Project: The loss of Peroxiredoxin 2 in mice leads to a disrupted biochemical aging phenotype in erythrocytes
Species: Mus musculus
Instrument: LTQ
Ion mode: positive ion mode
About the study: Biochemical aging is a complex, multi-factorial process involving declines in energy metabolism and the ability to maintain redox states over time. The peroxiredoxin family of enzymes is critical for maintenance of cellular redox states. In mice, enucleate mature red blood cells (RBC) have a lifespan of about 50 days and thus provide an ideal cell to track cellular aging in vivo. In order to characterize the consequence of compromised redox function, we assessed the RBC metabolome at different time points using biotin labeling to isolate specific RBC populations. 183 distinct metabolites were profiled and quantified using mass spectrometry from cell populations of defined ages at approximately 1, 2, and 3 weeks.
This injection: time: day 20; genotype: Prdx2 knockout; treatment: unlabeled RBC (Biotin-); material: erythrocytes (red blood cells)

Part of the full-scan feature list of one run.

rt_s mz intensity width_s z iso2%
323 702.3 1.4e4 3 - -
323 131.2 1.3e4 22 - -
323 166.1 5.7e4 20 - -
323 258.1 4.3e4 5 - -
323 186.1 3.7e4 24 - -
323 476.2 3.6e4 4 - -
323 790.5 3.4e4 5 - -
323 463.5 3.0e4 4 - -
323 586.3 3.0e4 10 - -
323 254.2 2.4e4 9 - -
323 521.1 2.4e4 4 - -
323 183.2 2.4e4 19 - -
323 802.4 2.3e4 5 1 -
323 250.2 1.9e4 11 - -
323 607.9 1.7e4 5 - -
323 248.1 1.6e4 5 - -
323 605.4 1.4e4 5 - -
324 824.6 5.0e4 2 1 -
324 484.2 3.6e4 11 - -
324 100.2 3.4e4 25 - -
324 491.4 3.2e4 4 - -
324 537.5 2.8e4 4 1 -
324 667.1 1.8e4 7 - -
324 778.4 1.7e4 2 - -
324 494.3 1.4e4 3 - -
324 269.2 4.8e4 3 - -
324 264.2 4.2e4 3 - -
324 352.2 4.2e4 2 - -
324 673.4 3.0e4 4 - -
324 770.3 2.7e4 10 - -
324 764.5 2.5e4 2 1 -
324 620.6 2.4e4 8 - -
324 214.3 2.4e4 4 - -
324 807.7 2.2e4 4 - -
324 820.5 2.2e4 7 1 -
324 233.2 1.9e4 4 - -
324 452.2 1.9e4 13 - -
324 888.5 1.4e4 2 - -
324 449.5 5.2e4 9 - -
324 347.4 4.4e4 3 - -
324 719.5 2.6e4 2 - -
324 718.4 2.4e4 2 - -
324 770.6 2.4e4 5 - -
324 808.4 1.9e4 7 - -
324 745.9 1.8e4 5 - -
324 849.8 1.6e4 4 - -
324 621.8 1.6e4 5 - -
324 523.9 1.5e4 2 - -
324 514.2 1.5e4 3 - -
324 916.3 1.5e4 6 - -
324 886.4 1.3e4 4 - -
324 118.2 1.2e4 5 - -
325 477.4 5.7e4 2 - -
325 447.1 4.1e4 7 - -
325 650.3 4.0e4 13 - -
325 268.2 3.0e4 18 - -
325 747.4 2.9e4 4 - -
325 667.9 2.8e4 2 - -
325 738.9 2.7e4 2 - -
325 866.8 2.5e4 3 - -
325 498.3 2.4e4 20 - -
325 232.1 2.2e4 2 - -
325 842.8 2.2e4 9 - -
325 155.1 2.2e4 6 - -
325 493.3 2.1e4 3 - -
325 720.8 2.0e4 5 - -
325 687.6 1.9e4 5 - -
325 525.3 3.3e4 2 - -
325 453.3 3.3e4 6 - -
325 298.2 3.0e4 15 - -
325 721.6 2.9e4 5 - -
325 859.2 2.7e4 3 - -
325 528.2 2.6e4 11 - -
325 709.7 2.3e4 6 - -
325 710.7 2.1e4 4 - -
325 496.2 1.7e4 7 - -
325 714.7 1.6e4 3 - -
325 697.7 1.5e4 5 - -
325 148.2 1.4e4 3 - -
326 805.5 6.2e4 9 - -
326 526.2 3.3e4 2 - -
326 448.1 3.1e4 6 - -
326 696.3 2.9e4 4 - -
326 861.2 2.7e4 3 - -
326 505.3 2.1e4 5 - -
326 548.4 2.0e4 3 - -
326 511.3 1.8e4 7 - -
326 179.2 1.6e4 14 - -
326 255.2 3.8e4 11 - -
326 443.5 3.3e4 4 - -
326 475.4 3.2e4 7 - -
326 374.2 2.3e4 19 - -
326 568.3 2.3e4 2 - -
326 527.1 2.3e4 6 - -
326 775.5 2.2e4 10 - -
326 763.6 2.2e4 3 - -
326 316.1 5.5e4 4 - -
326 741.3 4.2e4 4 - -
326 795.6 4.1e4 3 1 -
326 776.5 3.0e4 4 - -
